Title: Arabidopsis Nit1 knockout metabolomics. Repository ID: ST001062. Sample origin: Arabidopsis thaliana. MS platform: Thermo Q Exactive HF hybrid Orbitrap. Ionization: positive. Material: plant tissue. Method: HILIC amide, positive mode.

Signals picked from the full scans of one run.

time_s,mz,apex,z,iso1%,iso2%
79,659.4825,7.4e5,2,67,-
79,172.0970,6.4e5,-,-,-
79,681.4953,6.1e5,2,56,-
79,542.1663,2.0e6,1,27,-
79,559.1934,6.6e5,-,-,-
79,166.0977,5.5e5,-,-,-
80,436.1729,2.6e6,1,24,-
80,230.1754,2.3e6,-,-,-
80,212.1648,1.9e6,-,-,-
80,703.5076,5.3e5,2,74,-
80,405.0795,3.0e6,1,17,-
80,88.0758,3.0e6,-,-,-
80,383.0976,2.7e6,-,-,-
80,209.1174,1.6e6,-,-,-
80,100.0289,1.4e6,-,-,-
80,428.1556,1.0e6,-,-,-
80,100.0310,8.1e5,-,-,-
80,162.0551,6.1e5,-,-,-
80,787.1699,6.0e5,-,-,-
81,378.1300,4.4e6,1,20,-
81,381.1658,4.3e6,1,19,-
81,304.0826,1.6e6,-,-,-
81,198.1491,1.4e6,-,-,-
81,84.0251,1.4e6,1,10,-
81,305.0900,1.2e6,-,-,-
81,361.1035,9.3e5,1,16,-
81,117.0574,6.0e5,-,-,-
82,495.1761,3.2e6,1,29,-
82,512.2033,3.0e6,-,-,-
82,380.1608,2.9e6,-,-,-
82,135.0475,1.8e6,-,-,-
82,464.1582,1.3e6,-,-,-
82,222.0983,1.1e6,-,-,-
82,184.1334,1.1e6,-,-,-
82,202.1440,6.7e5,-,-,-
82,142.1228,4.9e6,-,-,-
82,180.0690,4.1e6,-,-,-
82,237.0872,4.0e6,-,-,-
82,124.1122,2.0e6,-,-,-
82,190.0976,1.6e6,-,-,-
82,153.0911,1.6e6,-,-,-
82,219.0766,1.6e6,-,-,-
82,152.1071,1.4e6,-,-,-
82,334.0922,1.4e6,-,-,-
82,165.1124,1.4e6,-,-,-
82,289.1337,1.3e6,-,-,-
82,125.0962,1.1e6,-,-,-
82,210.1102,1.1e6,-,-,-
82,218.1211,9.1e5,-,-,-
82,107.0856,9.1e5,-,-,-
82,96.0445,8.4e5,-,-,-
82,176.0707,7.8e5,-,-,-
82,498.1879,7.1e5,-,-,-
82,209.0811,5.6e5,-,-,-
82,259.1236,5.4e5,-,-,-
82,129.1023,5.2e5,-,-,-
82,155.0605,5.1e5,-,-,-
82,351.1547,4.7e6,1,10,16
82,80.7791,4.1e6,-,-,-
82,80.7807,3.0e6,-,-,-
82,328.0793,2.7e6,-,-,-
82,118.0652,2.2e6,-,-,-
82,76.5225,2.2e6,-,-,-
82,468.1770,2.1e6,1,22,-
82,550.6290,1.8e6,-,-,-
82,137.0598,1.7e6,-,-,-
82,182.0814,1.2e6,-,-,-
82,333.1334,9.8e5,-,-,-
82,303.1233,8.0e5,-,-,-
82,86.0600,8.0e5,-,-,-
82,235.0538,5.5e5,-,-,-
82,316.2125,5.5e5,-,-,-
83,97.0398,3.9e6,-,-,-
83,156.1021,2.6e6,1,13,-
83,320.1397,1.9e6,-,-,-
83,84.0267,1.3e6,-,-,-
83,364.1147,1.1e6,-,-,-
83,128.1071,8.0e5,-,-,-
83,88.2834,7.5e5,-,-,-
83,230.1403,6.3e5,-,-,-
83,139.0755,5.9e5,-,-,-
83,199.1442,5.4e5,-,-,-
83,688.2358,4.4e6,-,-,-
83,358.0899,4.2e6,1,17,-
83,86.0602,3.5e6,-,-,-
83,174.1127,1.8e6,-,-,-
83,84.0251,1.8e6,-,-,-
83,321.1490,1.5e6,-,-,-
83,60.0447,1.3e6,-,-,-
83,191.0853,1.2e6,-,-,-
83,148.0250,1.1e6,-,-,-
83,88.2816,1.1e6,-,-,-
83,374.0643,8.0e5,1,16,-
83,720.5548,6.7e5,1,45,-
83,83.0605,5.9e5,-,-,-
83,122.0966,5.8e5,-,-,-
83,219.0589,5.7e5,-,-,-
84,358.2228,1.6e6,1,21,-
84,579.5351,6.5e5,1,34,-
84,386.1086,2.5e6,1,15,-
84,194.0672,1.6e6,-,-,-
84,540.1794,1.4e6,1,28,-
84,162.0585,1.3e6,-,-,-
84,615.1690,1.0e6,1,30,-
84,451.1504,6.9e5,1,28,-
84,118.0864,5.7e5,-,-,-
84,372.0815,5.6e5,-,-,-
85,212.1496,4.7e6,1,8,-
85,539.1727,1.6e6,-,-,-
85,510.1696,9.5e5,1,26,-
85,133.0860,8.0e5,-,-,-
85,509.1621,7.0e5,-,-,-
85,91.0544,6.8e5,-,-,-
85,207.0654,3.0e6,1,11,-
85,63.9069,1.1e6,-,-,-
85,147.0442,7.8e5,1,6,-
85,189.0483,6.6e5,-,-,-
85,223.0539,6.4e5,-,-,-
85,119.0493,5.6e5,-,-,-
85,377.1572,3.4e6,1,18,-
85,593.1868,1.9e6,1,32,8
86,374.1449,3.7e6,1,19,3
86,283.1754,1.8e6,1,10,-
86,214.0802,6.0e5,-,-,-
88,88.0758,3.0e6,-,-,-
88,72.0445,8.0e5,-,-,-
88,368.4255,6.7e5,1,26,-
88,266.1502,3.7e6,1,13,-
88,196.1552,6.3e5,-,-,-
89,89.0598,2.3e6,-,-,-
89,133.0860,1.4e6,-,-,-
89,279.1377,1.3e6,-,-,-
89,173.0786,9.5e5,-,-,-
89,463.1593,5.0e6,1,24,4
89,162.0550,2.8e6,1,9,-
89,441.1772,2.4e6,1,25,-
89,149.0745,1.0e6,-,-,-
89,161.0473,5.6e5,-,-,-
90,388.2544,3.0e6,1,17,-
90,118.0652,2.1e6,-,-,-
90,222.0898,1.7e6,-,-,-
90,332.3317,6.3e5,1,28,-
90,433.1487,2.3e6,1,23,-
90,259.0482,7.2e5,-,-,-
91,400.1066,2.2e6,1,23,-
91,147.0635,3.2e6,1,3,-
91,88.0758,3.2e6,1,6,-
91,432.2808,2.0e6,1,21,-
91,130.1592,1.8e6,-,-,-
91,128.0496,1.3e6,-,-,-
91,194.0306,1.1e6,-,-,-
91,192.0792,1.1e6,-,-,-
91,92.0370,1.1e6,-,-,-
91,761.5162,9.6e5,-,-,-
91,403.1381,1.5e6,1,23,-
91,236.1395,1.4e6,1,18,-
91,312.3629,9.9e5,1,21,-
92,118.0863,1.2e6,-,-,-
92,158.0272,4.0e6,-,-,-
93,214.0993,7.0e5,-,-,-
93,214.1020,6.5e5,-,-,-
93,284.3315,7.2e5,1,22,-
95,571.4727,2.1e6,1,36,-
95,573.4884,1.1e6,-,-,-
95,476.3072,8.4e5,1,19,-
95,209.0924,7.2e5,-,-,-
95,743.4866,5.1e5,-,-,-
95,760.5129,2.2e6,-,-,-
95,92.0370,1.1e6,1,4,-
95,762.5278,1.0e6,-,-,-
95,242.1189,8.1e5,1,14,-
96,88.0758,2.9e6,-,-,-
96,265.1948,1.5e6,1,14,-
96,122.0714,6.1e5,-,-,-
96,163.1330,2.2e6,-,-,-
96,206.1026,1.6e6,1,9,-
96,214.0802,7.7e5,-,-,-
97,174.1127,8.2e5,-,-,-
97,195.1230,2.3e6,1,8,-
97,130.0653,1.0e6,-,-,-
97,102.0373,9.7e5,-,-,-
98,218.1212,9.4e5,1,9,-
98,349.1034,5.7e5,1,15,-
99,163.1330,2.2e6,-,-,-
99,306.0976,4.5e6,1,18,-
99,130.0653,1.8e6,1,10,-
99,121.0397,9.5e5,-,-,-
99,351.1555,7.6e5,1,23,-
99,135.0475,5.4e5,-,-,-
99,228.2689,3.2e6,1,17,-
99,219.0589,2.7e6,1,13,5
99,103.9556,6.3e5,-,-,-
99,403.0938,6.0e5,1,19,-
100,538.1648,1.7e6,1,40,-
100,104.0707,1.4e6,-,-,-
100,121.9662,1.1e6,-,-,-
100,256.2637,7.5e5,1,22,-
100,239.1491,7.8e5,1,11,-
100,256.1756,5.5e5,1,5,-
101,103.9556,4.3e6,-,-,-
